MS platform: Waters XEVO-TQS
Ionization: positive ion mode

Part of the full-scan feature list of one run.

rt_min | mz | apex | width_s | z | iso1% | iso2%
2.40 | 60.738 | 2.9e6 | 8 | - | - | -
2.40 | 238.060 | 2.7e6 | 55 | - | - | -
2.40 | 188.305 | 2.5e6 | 16 | - | - | -
2.40 | 125.100 | 2.3e6 | 10 | - | - | -
2.43 | 179.020 | 5.2e7 | 208 | - | - | -
2.43 | 178.828 | 5.0e7 | 208 | - | - | -
2.43 | 178.764 | 4.8e7 | 206 | - | - | -
2.43 | 178.700 | 4.5e7 | 208 | - | - | -
2.43 | 145.336 | 4.4e7 | 18 | - | - | -
2.43 | 180.877 | 3.6e7 | 222 | - | - | -
2.43 | 58.817 | 3.5e7 | 14 | - | - | -
2.43 | 58.881 | 3.5e7 | 14 | - | - | -
2.43 | 59.009 | 3.5e7 | 16 | - | - | -
2.43 | 181.133 | 3.5e7 | 232 | - | - | -
2.43 | 59.137 | 3.5e7 | 12 | - | - | -
2.43 | 59.073 | 3.4e7 | 14 | - | - | -
2.43 | 59.201 | 3.3e7 | 16 | - | - | -
2.43 | 145.400 | 3.2e7 | 16 | - | - | -
2.43 | 59.265 | 3.1e7 | 16 | - | - | -
2.43 | 60.098 | 2.6e7 | 16 | - | - | -
2.43 | 60.034 | 2.6e7 | 14 | - | - | -
2.43 | 59.713 | 2.3e7 | 16 | - | - | -
2.43 | 179.532 | 2.0e7 | 16 | - | - | -
2.43 | 60.354 | 1.8e7 | 14 | - | - | -
2.43 | 147.386 | 1.6e7 | 16 | - | - | -
2.43 | 59.457 | 1.3e7 | 14 | - | - | -
2.43 | 147.450 | 1.2e7 | 14 | - | - | -
2.43 | 145.529 | 1.1e7 | 12 | - | - | -
2.43 | 179.596 | 1.1e7 | 14 | - | - | -
2.43 | 180.429 | 1.0e7 | 41 | - | - | -
2.43 | 162.371 | 9.6e6 | 18 | - | - | -
2.43 | 182.094 | 8.6e6 | 10 | - | - | -
2.43 | 55.871 | 8.6e6 | 12 | - | - | -
2.43 | 55.935 | 7.7e6 | 16 | - | - | -
2.43 | 55.999 | 7.4e6 | 16 | - | - | -
2.43 | 58.433 | 7.0e6 | 18 | - | - | -
2.43 | 180.301 | 6.8e6 | 16 | - | - | -
2.43 | 182.158 | 6.6e6 | 18 | - | - | -
2.43 | 56.255 | 6.6e6 | 18 | - | - | -
2.43 | 56.191 | 6.2e6 | 14 | - | - | -
2.43 | 181.902 | 5.9e6 | 14 | - | - | -
2.43 | 181.838 | 5.7e6 | 16 | - | - | -
2.43 | 181.966 | 5.7e6 | 35 | - | - | -
2.43 | 55.615 | 5.5e6 | 18 | - | - | -
2.43 | 146.041 | 5.4e6 | 16 | - | - | -
2.43 | 222.052 | 5.0e6 | 10 | - | - | -
2.43 | 144.184 | 4.6e6 | 18 | - | - | -
2.43 | 182.542 | 4.4e6 | 14 | - | - | -
2.43 | 181.710 | 4.1e6 | 63 | - | - | -
2.43 | 178.124 | 3.5e6 | 55 | - | - | -
2.43 | 167.045 | 3.1e6 | 29 | - | - | -
2.43 | 111.396 | 3.1e6 | 8 | - | - | -
2.43 | 280.001 | 3.0e6 | 39 | - | - | -
2.43 | 221.796 | 2.9e6 | 10 | - | - | -
2.43 | 221.668 | 2.9e6 | 12 | - | - | -
2.43 | 149.819 | 2.6e6 | 27 | - | - | -
2.43 | 227.687 | 2.4e6 | 16 | - | - | -
2.43 | 166.853 | 2.4e6 | 20 | - | - | -
2.46 | 181.005 | 3.4e7 | 235 | - | - | -
2.46 | 226.278 | 8.7e6 | 8 | - | - | -
2.46 | 144.248 | 7.4e6 | 16 | - | - | -
2.46 | 182.286 | 6.6e6 | 20 | - | - | -
2.46 | 226.342 | 6.6e6 | 10 | - | - | -
2.46 | 182.030 | 6.3e6 | 47 | - | - | -
2.46 | 146.297 | 5.8e6 | 16 | - | - | -
2.46 | 222.180 | 4.6e6 | 10 | - | - | -
2.46 | 182.414 | 4.4e6 | 20 | - | - | -
2.46 | 167.301 | 4.2e6 | 24 | - | - | -
2.46 | 270.461 | 3.9e6 | 29 | - | - | -
2.46 | 337.436 | 3.8e6 | 39 | - | - | -
2.46 | 163.459 | 3.6e6 | 55 | - | - | -
2.46 | 166.789 | 3.1e6 | 12 | - | - | -
2.46 | 167.109 | 3.0e6 | 43 | - | - | -
2.46 | 147.770 | 2.9e6 | 18 | - | - | -
2.46 | 166.981 | 2.6e6 | 31 | - | - | -
2.46 | 130.159 | 2.1e6 | 14 | - | - | -
2.50 | 226.214 | 7.5e6 | 8 | - | - | -
2.50 | 225.958 | 6.0e6 | 8 | - | - | -
2.50 | 138.676 | 4.0e6 | 131 | - | - | -
2.50 | 269.436 | 3.4e6 | 14 | - | - | -
2.50 | 166.725 | 3.2e6 | 12 | - | - | -
2.50 | 167.365 | 3.1e6 | 8 | - | - | -
2.50 | 183.695 | 2.2e6 | 53 | - | - | -
2.53 | 139.573 | 1.1e7 | 20 | - | - | -
2.53 | 140.341 | 4.9e6 | 14 | - | - | -
2.57 | 139.957 | 1.0e7 | 12 | - | - | -
2.57 | 139.893 | 9.4e6 | 16 | - | - | -
2.57 | 139.829 | 8.6e6 | 10 | - | - | -
2.57 | 269.500 | 3.3e6 | 14 | - | - | -
2.57 | 267.451 | 2.6e6 | 12 | - | - | -
2.57 | 149.627 | 2.3e6 | 18 | - | - | -
2.60 | 233.386 | 3.5e6 | 59 | - | - | -
2.60 | 158.016 | 3.0e6 | 47 | - | - | -
2.63 | 197.206 | 2.6e6 | 16 | - | - | -
2.67 | 205.403 | 2.2e6 | 10 | - | - | -
2.70 | 161.602 | 9.9e6 | 63 | - | - | -
2.70 | 60.802 | 3.8e6 | 39 | - | - | -
2.70 | 189.202 | 3.4e6 | 165 | - | - | -
2.70 | 188.177 | 3.1e6 | 41 | - | - | -
2.70 | 280.322 | 2.7e6 | 35 | - | - | -
2.70 | 147.962 | 2.4e6 | 18 | - | - | -
2.74 | 59.009 | 3.9e7 | 14 | - | - | -
2.74 | 59.137 | 3.8e7 | 12 | - | - | -
2.74 | 58.817 | 3.6e7 | 14 | - | - | -
2.74 | 59.265 | 3.4e7 | 16 | - | - | -
2.74 | 181.325 | 3.0e7 | 214 | - | - | -
2.74 | 59.970 | 2.6e7 | 14 | - | - | -
2.74 | 60.226 | 2.2e7 | 14 | - | - | -
2.74 | 59.393 | 2.2e7 | 12 | - | - | -
2.74 | 145.465 | 1.9e7 | 12 | - | - | -
2.74 | 60.354 | 1.9e7 | 14 | - | - | -
2.74 | 179.532 | 1.6e7 | 16 | - | - | -
2.74 | 147.386 | 1.6e7 | 14 | - | - | -
2.74 | 59.457 | 1.3e7 | 16 | - | - | -
2.74 | 55.999 | 1.0e7 | 12 | - | - | -
2.74 | 60.418 | 1.0e7 | 12 | - | - | -
2.74 | 147.450 | 9.6e6 | 14 | - | - | -
2.74 | 56.191 | 8.6e6 | 12 | - | - | -
2.74 | 56.063 | 8.5e6 | 14 | - | - | -
2.74 | 56.319 | 8.2e6 | 12 | - | - | -
2.74 | 178.380 | 8.1e6 | 12 | - | - | -
2.74 | 55.743 | 7.5e6 | 12 | - | - | -
2.74 | 144.312 | 7.2e6 | 16 | - | - | -
2.74 | 55.871 | 6.9e6 | 14 | - | - | -
2.74 | 163.779 | 6.0e6 | 65 | - | - | -
2.74 | 182.478 | 4.8e6 | 8 | - | - | -
2.74 | 198.999 | 4.6e6 | 47 | - | - | -
2.74 | 221.988 | 4.3e6 | 10 | - | - | -
2.74 | 60.482 | 4.1e6 | 10 | - | - | -
2.74 | 162.499 | 4.1e6 | 39 | - | - | -
2.74 | 222.436 | 3.4e6 | 10 | - | - | -
2.74 | 60.674 | 3.3e6 | 10 | - | - | -
2.74 | 236.395 | 3.2e6 | 12 | - | - | -
2.74 | 111.396 | 3.1e6 | 39 | - | - | -
2.74 | 144.056 | 2.8e6 | 8 | - | - | -
2.74 | 221.668 | 2.7e6 | 10 | - | - | -
2.74 | 177.996 | 2.7e6 | 16 | - | - | -
2.74 | 251.123 | 2.5e6 | 31 | - | - | -
2.74 | 234.410 | 2.5e6 | 12 | - | - | -
2.77 | 59.073 | 4.0e7 | 12 | - | - | -
2.77 | 58.945 | 3.9e7 | 14 | - | - | -
2.77 | 58.689 | 3.2e7 | 14 | - | - | -
2.77 | 59.842 | 2.8e7 | 14 | - | - | -
2.77 | 58.625 | 2.4e7 | 14 | - | - | -
2.77 | 58.561 | 2.1e7 | 16 | - | - | -
2.77 | 59.521 | 1.6e7 | 16 | - | - | -
2.77 | 58.497 | 1.2e7 | 14 | - | - | -
2.77 | 55.935 | 7.4e6 | 14 | - | - | -
2.77 | 55.807 | 6.9e6 | 16 | - | - | -
2.77 | 178.252 | 6.0e6 | 12 | - | - | -
2.77 | 182.350 | 4.7e6 | 18 | - | - | -
2.77 | 222.180 | 4.2e6 | 10 | - | - | -
2.77 | 143.479 | 3.1e6 | 14 | - | - | -
2.77 | 83.025 | 2.9e6 | 12 | - | - | -
2.77 | 61.251 | 2.7e6 | 8 | - | - | -
2.77 | 73.995 | 2.7e6 | 14 | - | - | -
2.77 | 453.901 | 2.6e6 | 12 | - | - | -
2.77 | 157.952 | 2.6e6 | 27 | - | - | -
2.77 | 196.822 | 2.1e6 | 16 | - | - | -
2.77 | 130.095 | 2.1e6 | 27 | - | - | -
2.80 | 59.329 | 3.5e7 | 14 | - | - | -
2.80 | 59.201 | 3.3e7 | 16 | - | - | -
2.80 | 58.753 | 3.0e7 | 16 | - | - | -
2.80 | 59.713 | 2.4e7 | 16 | - | - | -
2.80 | 59.585 | 2.0e7 | 14 | - | - | -
2.80 | 59.649 | 1.9e7 | 16 | - | - | -
2.80 | 181.518 | 1.6e7 | 14 | - | - | -
2.80 | 145.529 | 9.4e6 | 14 | - | - | -
2.80 | 56.127 | 8.4e6 | 12 | - | - | -
2.80 | 58.433 | 7.4e6 | 12 | - | - | -
2.80 | 55.679 | 6.1e6 | 14 | - | - | -
2.80 | 178.316 | 6.0e6 | 16 | - | - | -
2.80 | 199.255 | 5.9e6 | 16 | - | - | -
2.80 | 180.109 | 5.9e6 | 14 | - | - | -
2.80 | 180.237 | 5.3e6 | 20 | - | - | -
2.80 | 222.244 | 4.5e6 | 10 | - | - | -
2.80 | 56.383 | 4.3e6 | 10 | - | - | -
2.80 | 222.116 | 3.8e6 | 10 | - | - | -
2.80 | 55.487 | 3.7e6 | 10 | - | - | -
2.80 | 83.153 | 3.6e6 | 10 | - | - | -
2.80 | 150.331 | 3.3e6 | 53 | - | - | -
2.80 | 60.610 | 3.1e6 | 8 | - | - | -
2.80 | 61.186 | 3.0e6 | 10 | - | - | -
2.80 | 128.942 | 2.9e6 | 27 | - | - | -
2.80 | 337.628 | 2.6e6 | 29 | - | - | -
2.80 | 157.760 | 2.5e6 | 51 | - | - | -
2.80 | 197.270 | 2.0e6 | 18 | - | - | -
2.80 | 177.803 | 2.0e6 | 16 | - | - | -
2.80 | 252.660 | 2.0e6 | 22 | - | - | -
2.80 | 189.010 | 1.9e6 | 12 | - | - | -
2.84 | 222.052 | 4.6e6 | 10 | - | - | -
2.84 | 199.384 | 4.2e6 | 20 | - | - | -
2.84 | 144.120 | 3.4e6 | 14 | - | - | -
2.84 | 178.060 | 3.4e6 | 57 | - | - | -
2.84 | 189.394 | 3.1e6 | 41 | - | - | -
2.84 | 196.950 | 2.8e6 | 14 | - | - | -
2.84 | 157.696 | 2.5e6 | 27 | - | - | -
2.84 | 173.897 | 2.0e6 | 18 | - | - | -
2.87 | 128.878 | 3.2e6 | 59 | - | - | -
2.91 | 284.932 | 2.7e6 | 33 | - | - | -
2.94 | 139.893 | 9.9e6 | 12 | - | - | -
2.94 | 139.701 | 9.0e6 | 10 | - | - | -
2.94 | 140.021 | 7.4e6 | 14 | - | - | -
2.94 | 139.637 | 6.9e6 | 12 | - | - | -
2.94 | 140.213 | 6.4e6 | 14 | - | - | -
2.94 | 138.612 | 2.9e6 | 45 | - | - | -
2.94 | 285.188 | 2.9e6 | 35 | - | - | -
2.94 | 187.857 | 2.8e6 | 39 | - | - | -
2.94 | 200.152 | 2.5e6 | 10 | - | - | -
2.94 | 172.616 | 2.4e6 | 16 | - | - | -
2.97 | 280.065 | 2.7e6 | 10 | - | - | -
3.01 | 200.024 | 3.2e6 | 14 | - | - | -
3.04 | 285.380 | 2.1e6 | 29 | - | - | -
3.04 | 171.272 | 2.1e6 | 12 | - | - | -
3.04 | 336.604 | 2.0e6 | 14 | - | - | -
3.08 | 56.255 | 7.4e6 | 14 | - | - | -
3.08 | 55.743 | 7.2e6 | 14 | - | - | -
3.08 | 269.500 | 4.0e6 | 77 | - | - | -
3.08 | 198.615 | 3.7e6 | 24 | - | - | -
3.08 | 61.315 | 2.7e6 | 10 | - | - | -
3.08 | 196.694 | 2.5e6 | 18 | - | - | -
3.08 | 205.083 | 2.4e6 | 14 | - | - | -
3.08 | 174.281 | 2.1e6 | 20 | - | - | -
3.08 | 284.804 | 2.0e6 | 14 | - | - | -
3.08 | 130.159 | 1.8e6 | 22 | - | - | -
3.11 | 58.945 | 3.8e7 | 16 | - | - | -
3.11 | 59.009 | 3.7e7 | 14 | - | - | -
3.11 | 59.073 | 3.6e7 | 16 | - | - | -
3.11 | 59.137 | 3.4e7 | 14 | - | - | -
3.11 | 59.201 | 3.3e7 | 14 | - | - | -
3.11 | 59.329 | 3.1e7 | 14 | - | - | -
3.11 | 59.265 | 3.1e7 | 14 | - | - | -
3.11 | 60.034 | 2.8e7 | 16 | - | - | -
3.11 | 59.393 | 2.8e7 | 14 | - | - | -
3.11 | 60.098 | 2.7e7 | 14 | - | - | -
3.11 | 60.162 | 2.6e7 | 14 | - | - | -
3.11 | 58.625 | 2.6e7 | 16 | - | - | -
3.11 | 60.226 | 2.4e7 | 14 | - | - | -
3.11 | 59.649 | 2.2e7 | 14 | - | - | -
3.11 | 60.290 | 2.2e7 | 14 | - | - | -
3.11 | 145.465 | 1.5e7 | 16 | - | - | -
3.11 | 59.457 | 1.5e7 | 14 | - | - | -
3.11 | 56.127 | 8.6e6 | 16 | - | - | -
3.11 | 60.418 | 8.3e6 | 14 | - | - | -
3.11 | 56.063 | 7.6e6 | 14 | - | - | -
3.11 | 55.807 | 7.1e6 | 14 | - | - | -
3.11 | 128.494 | 6.6e6 | 14 | - | - | -
3.11 | 221.796 | 6.1e6 | 10 | - | - | -
3.11 | 279.617 | 5.8e6 | 18 | - | - | -
3.11 | 111.331 | 5.5e6 | 20 | - | - | -
3.11 | 149.947 | 5.0e6 | 18 | - | - | -
3.11 | 83.153 | 4.3e6 | 8 | - | - | -
3.11 | 147.514 | 4.2e6 | 14 | - | - | -
3.11 | 222.244 | 4.2e6 | 10 | - | - | -
3.11 | 129.071 | 4.1e6 | 43 | - | - | -
3.11 | 222.308 | 4.0e6 | 12 | - | - | -
3.11 | 61.251 | 3.9e6 | 14 | - | - | -
3.11 | 60.930 | 3.7e6 | 35 | - | - | -
3.11 | 83.345 | 3.5e6 | 8 | - | - | -
3.11 | 144.184 | 3.5e6 | 39 | - | - | -
3.11 | 164.420 | 3.4e6 | 14 | - | - | -
3.11 | 60.546 | 2.9e6 | 10 | - | - | -
3.11 | 111.460 | 2.8e6 | 12 | - | - | -
3.11 | 221.668 | 2.7e6 | 10 | - | - | -
3.11 | 188.177 | 2.4e6 | 16 | - | - | -
3.11 | 73.931 | 2.4e6 | 14 | - | - | -
3.11 | 285.316 | 2.4e6 | 51 | - | - | -
3.11 | 221.604 | 2.3e6 | 10 | - | - | -
3.11 | 130.223 | 2.3e6 | 14 | - | - | -
3.11 | 187.921 | 2.0e6 | 27 | - | - | -
3.14 | 59.970 | 2.9e7 | 14 | - | - | -
3.14 | 179.532 | 1.7e7 | 14 | - | - | -
3.14 | 179.596 | 1.0e7 | 12 | - | - | -
3.14 | 147.450 | 8.9e6 | 14 | - | - | -
3.14 | 145.529 | 7.5e6 | 14 | - | - | -
3.14 | 55.615 | 7.0e6 | 12 | - | - | -
3.14 | 56.191 | 6.8e6 | 16 | - | - | -
3.14 | 143.223 | 6.2e6 | 59 | - | - | -
3.14 | 179.917 | 5.6e6 | 16 | - | - | -
3.14 | 222.180 | 4.6e6 | 8 | - | - | -
3.14 | 163.523 | 4.0e6 | 45 | - | - | -
3.14 | 189.010 | 3.7e6 | 12 | - | - | -
3.14 | 60.866 | 3.6e6 | 16 | - | - | -
3.14 | 61.122 | 3.6e6 | 14 | - | - | -
3.14 | 142.711 | 3.5e6 | 133 | - | - | -
3.14 | 60.482 | 3.3e6 | 10 | - | - | -
3.14 | 125.228 | 2.9e6 | 59 | - | - | -
3.14 | 83.409 | 2.8e6 | 8 | - | - | -
3.14 | 150.395 | 2.7e6 | 14 | - | - | -
3.14 | 147.770 | 2.5e6 | 12 | - | - | -
3.14 | 270.461 | 2.4e6 | 16 | - | - | -
3.14 | 182.478 | 2.2e6 | 16 | - | - | -
3.14 | 74.123 | 2.1e6 | 14 | - | - | -
3.14 | 61.379 | 1.9e6 | 10 | - | - | -
3.18 | 58.753 | 3.5e7 | 16 | - | - | -
3.18 | 58.817 | 3.4e7 | 14 | - | - | -
3.18 | 58.689 | 3.1e7 | 14 | - | - | -
3.18 | 59.778 | 2.6e7 | 14 | - | - | -
3.18 | 59.906 | 2.6e7 | 16 | - | - | -
3.18 | 145.400 | 2.6e7 | 16 | - | - | -
3.18 | 59.842 | 2.5e7 | 14 | - | - | -
3.18 | 59.713 | 2.3e7 | 14 | - | - | -
3.18 | 58.561 | 2.2e7 | 16 | - | - | -
3.18 | 59.585 | 1.9e7 | 16 | - | - | -
3.18 | 60.354 | 1.7e7 | 16 | - | - | -
3.18 | 59.521 | 1.6e7 | 14 | - | - | -
3.18 | 58.497 | 1.4e7 | 16 | - | - | -
3.18 | 55.679 | 8.1e6 | 12 | - | - | -
3.18 | 146.361 | 8.1e6 | 14 | - | - | -
3.18 | 55.935 | 7.9e6 | 16 | - | - | -
3.18 | 144.312 | 7.6e6 | 16 | - | - | -
3.18 | 181.582 | 7.5e6 | 18 | - | - | -
3.18 | 55.871 | 7.3e6 | 14 | - | - | -
3.18 | 56.319 | 7.1e6 | 14 | - | - | -
3.18 | 180.301 | 6.7e6 | 16 | - | - | -
3.18 | 162.435 | 6.6e6 | 14 | - | - | -
3.18 | 164.164 | 6.0e6 | 45 | - | - | -
3.18 | 221.988 | 5.9e6 | 16 | - | - | -
3.18 | 143.095 | 5.1e6 | 14 | - | - | -
3.18 | 158.080 | 4.6e6 | 16 | - | - | -
3.18 | 60.994 | 4.4e6 | 14 | - | - | -
3.18 | 336.924 | 4.3e6 | 41 | - | - | -
3.18 | 58.369 | 4.3e6 | 10 | - | - | -
3.18 | 222.436 | 4.1e6 | 8 | - | - | -
3.18 | 222.372 | 4.1e6 | 8 | - | - | -
3.18 | 83.217 | 3.7e6 | 12 | - | - | -
3.18 | 279.809 | 3.4e6 | 80 | - | - | -
3.18 | 149.627 | 3.3e6 | 45 | - | - | -
3.18 | 60.802 | 3.3e6 | 16 | - | - | -
3.18 | 82.961 | 3.2e6 | 10 | - | - | -
3.18 | 83.089 | 3.1e6 | 10 | - | - | -
3.18 | 197.014 | 2.9e6 | 57 | - | - | -
3.18 | 188.690 | 2.9e6 | 24 | - | - | -
3.18 | 189.330 | 2.5e6 | 31 | - | - | -
3.18 | 128.686 | 2.2e6 | 24 | - | - | -
3.18 | 196.822 | 2.2e6 | 27 | - | - | -
3.18 | 205.211 | 1.8e6 | 22 | - | - | -
3.21 | 58.433 | 1.0e7 | 14 | - | - | -
3.21 | 128.622 | 3.4e6 | 35 | - | - | -
3.21 | 188.305 | 3.3e6 | 37 | - | - | -
3.21 | 337.564 | 2.9e6 | 16 | - | - | -
3.21 | 174.217 | 2.8e6 | 10 | - | - | -
3.21 | 279.937 | 2.7e6 | 120 | - | - | -
3.21 | 285.124 | 2.6e6 | 69 | - | - | -
3.25 | 148.218 | 2.7e6 | 12 | - | - | -
3.25 | 199.768 | 2.2e6 | 10 | - | - | -
3.25 | 252.916 | 1.9e6 | 24 | - | - | -
3.28 | 139.765 | 9.8e6 | 14 | - | - | -
3.28 | 140.277 | 7.3e6 | 14 | - | - | -
3.28 | 226.662 | 3.2e6 | 55 | - | - | -
3.31 | 139.893 | 1.0e7 | 16 | - | - | -
3.31 | 139.829 | 1.0e7 | 12 | - | - | -
3.31 | 140.085 | 1.0e7 | 12 | - | - | -
3.31 | 140.021 | 9.9e6 | 12 | - | - | -
3.31 | 139.957 | 9.8e6 | 12 | - | - | -
3.31 | 140.213 | 8.5e6 | 14 | - | - | -
3.31 | 140.149 | 8.5e6 | 14 | - | - | -
3.31 | 139.701 | 7.8e6 | 16 | - | - | -
3.31 | 139.573 | 7.1e6 | 16 | - | - | -
3.31 | 140.341 | 5.8e6 | 8 | - | - | -
3.31 | 226.086 | 3.6e6 | 8 | - | - | -
3.31 | 267.451 | 3.0e6 | 33 | - | - | -
3.31 | 188.241 | 3.0e6 | 39 | - | - | -
3.31 | 226.022 | 2.5e6 | 8 | - | - | -
3.31 | 233.386 | 1.9e6 | 8 | - | - | -
3.35 | 139.637 | 8.5e6 | 12 | - | - | -
3.35 | 280.322 | 2.3e6 | 53 | - | - | -
3.42 | 280.258 | 3.3e6 | 65 | - | - | -
3.42 | 285.444 | 2.9e6 | 24 | - | - | -
3.42 | 336.668 | 2.3e6 | 39 | - | - | -
3.45 | 178.892 | 4.8e7 | 210 | - | - | -
3.45 | 178.636 | 3.7e7 | 210 | - | - | -
3.45 | 180.813 | 3.5e7 | 214 | - | - | -
3.45 | 181.197 | 3.4e7 | 230 | - | - | -
3.45 | 180.621 | 2.9e7 | 214 | - | - | -
3.45 | 58.689 | 2.9e7 | 18 | - | - | -
3.45 | 180.685 | 2.8e7 | 239 | - | - | -
3.45 | 60.034 | 2.5e7 | 14 | - | - | -
3.45 | 59.713 | 2.4e7 | 16 | - | - | -
3.45 | 59.585 | 2.0e7 | 14 | - | - | -
3.45 | 178.444 | 1.3e7 | 151 | - | - | -
3.45 | 179.596 | 9.6e6 | 16 | - | - | -
3.45 | 181.582 | 9.1e6 | 14 | - | - | -
3.45 | 178.380 | 7.5e6 | 14 | - | - | -
3.45 | 58.369 | 5.7e6 | 12 | - | - | -
3.45 | 222.372 | 4.2e6 | 10 | - | - | -
3.45 | 240.237 | 3.8e6 | 12 | - | - | -
3.45 | 184.399 | 3.8e6 | 108 | - | - | -
3.45 | 149.691 | 3.7e6 | 55 | - | - | -
3.45 | 56.383 | 3.5e6 | 12 | - | - | -
3.45 | 60.482 | 3.1e6 | 14 | - | - | -
3.45 | 129.327 | 3.0e6 | 29 | - | - | -
3.45 | 173.705 | 3.0e6 | 35 | - | - | -
3.45 | 189.394 | 3.0e6 | 29 | - | - | -
3.45 | 158.144 | 2.9e6 | 96 | - | - | -
3.45 | 188.818 | 2.8e6 | 33 | - | - | -
3.45 | 143.479 | 2.8e6 | 37 | - | - | -
3.45 | 177.867 | 2.5e6 | 22 | - | - | -
3.45 | 147.770 | 2.5e6 | 10 | - | - | -
3.45 | 173.769 | 1.9e6 | 14 | - | - | -
